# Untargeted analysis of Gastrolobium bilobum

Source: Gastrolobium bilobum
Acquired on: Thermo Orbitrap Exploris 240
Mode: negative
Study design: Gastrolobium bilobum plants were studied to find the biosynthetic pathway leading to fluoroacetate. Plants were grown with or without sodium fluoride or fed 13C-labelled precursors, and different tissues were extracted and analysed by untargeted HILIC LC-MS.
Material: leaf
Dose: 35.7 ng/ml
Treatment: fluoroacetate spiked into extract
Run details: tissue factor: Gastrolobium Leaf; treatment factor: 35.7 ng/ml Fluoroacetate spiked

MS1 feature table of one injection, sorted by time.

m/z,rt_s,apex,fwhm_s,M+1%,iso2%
230.7663,137,8.6e4,3,-,-
254.9132,137,5.5e4,3,-,-
412.8824,137,6.3e5,3,-,-
326.9889,137,6.7e4,2,-,-
717.8045,137,6.5e4,1,-,-
243.8637,137,6.4e4,2,-,-
635.7966,137,6.0e4,1,-,-
586.8068,137,5.8e4,1,-,-
544.7971,137,4.9e4,3,-,-
314.9054,138,4.5e5,4,-,-
232.7639,138,1.3e5,4,-,-
460.9465,138,1.2e5,2,-,-
542.7964,138,1.2e5,3,-,-
630.8174,138,6.6e4,3,-,-
439.8174,138,5.8e4,2,-,-
348.8433,138,5.8e4,5,-,-
229.0122,138,5.4e4,1,-,-
132.8644,138,4.8e4,1,-,-
335.8746,138,2.6e5,3,-,-
289.8691,138,1.6e5,2,-,-
207.0146,138,1.5e5,3,-,-
446.8203,138,7.8e4,3,-,-
310.9563,138,5.7e4,2,-,-
224.8034,138,8.8e4,4,-,-
237.0616,138,5.6e4,4,-,-
210.9625,138,5.9e5,2,-,-
68.9959,138,9.6e4,2,-,-
193.9078,138,5.9e4,2,-,-
82.9719,138,5.8e4,4,-,-
260.9593,138,3.8e5,3,-,-
159.9653,138,1.6e5,2,-,-
173.0091,138,1.6e5,4,-,-
336.8874,138,1.3e5,3,-,-
294.8713,138,1.2e5,4,-,-
434.8641,138,1.2e5,2,-,-
138.8602,138,1.1e5,4,-,-
182.9986,138,8.5e4,2,-,-
78.9592,138,8.1e4,1,-,-
548.8105,138,7.1e4,1,-,-
291.0372,138,5.9e4,2,-,-
240.0807,138,4.8e4,2,-,-
317.0102,138,4.3e5,3,-,-
331.9843,138,2.3e5,2,-,-
346.8427,138,1.1e5,3,-,-
564.7779,138,8.7e4,2,-,-
267.9529,138,7.4e4,3,-,-
235.9032,138,5.0e4,3,-,-
496.9914,138,4.8e4,1,-,-
134.0176,139,4.8e5,3,-,-
165.0404,139,2.7e5,3,-,-
185.9473,139,9.1e4,2,-,-
200.9863,139,8.5e4,5,-,-
391.8711,139,7.6e4,3,-,-
466.8018,139,7.1e4,2,-,-
216.9284,139,3.1e5,5,-,-
325.0777,139,2.6e5,2,-,-
227.9368,139,1.9e5,2,-,-
115.0037,139,1.4e5,3,-,-
198.9179,139,7.4e4,5,-,-
368.8247,139,6.1e4,3,-,-
388.8757,139,5.3e4,2,-,-
195.0510,139,5.1e5,4,-,-
273.9422,139,2.1e5,2,-,-
363.8760,139,1.2e5,3,31,-
284.9160,139,8.2e4,3,-,-
157.9313,139,8.2e4,3,-,-
267.0357,139,7.9e4,2,-,-
305.8850,139,6.2e4,2,-,-
175.9418,139,6.2e4,3,-,-
168.9894,139,5.8e4,1,-,-
133.0073,139,7.1e4,2,-,-
242.8999,139,6.8e4,4,-,-
143.9520,139,6.6e4,3,-,-
390.8705,139,2.9e5,3,-,-
188.9416,139,1.8e5,3,-,-
233.9297,139,3.7e5,3,-,-
147.0299,139,1.3e5,4,-,-
186.9342,139,7.6e4,3,-,-
333.0596,139,7.2e4,1,-,-
408.8808,139,6.4e4,3,-,-
68.9958,139,8.8e4,1,-,-
355.0458,139,8.7e4,2,-,-
111.0087,139,7.1e4,3,-,-
189.9402,139,6.6e4,2,-,-
347.0256,139,5.0e4,1,-,-
254.0518,140,4.9e5,2,13,-
249.9422,140,1.3e5,3,-,-
135.0299,140,9.6e4,3,-,-
227.0588,140,8.8e4,4,-,-
149.0455,140,5.4e4,3,-,-
375.0521,140,4.4e5,3,-,-
362.8754,140,4.0e5,3,-,-
192.0594,140,3.5e5,3,-,-
383.1195,140,2.1e5,2,16,-
296.8716,140,7.5e4,4,-,-
305.0490,140,2.1e5,2,-,-
248.9218,140,1.1e5,2,-,-
179.0561,140,8.6e4,4,-,-
290.9523,140,5.2e4,1,-,-
264.8819,140,8.0e4,3,-,-
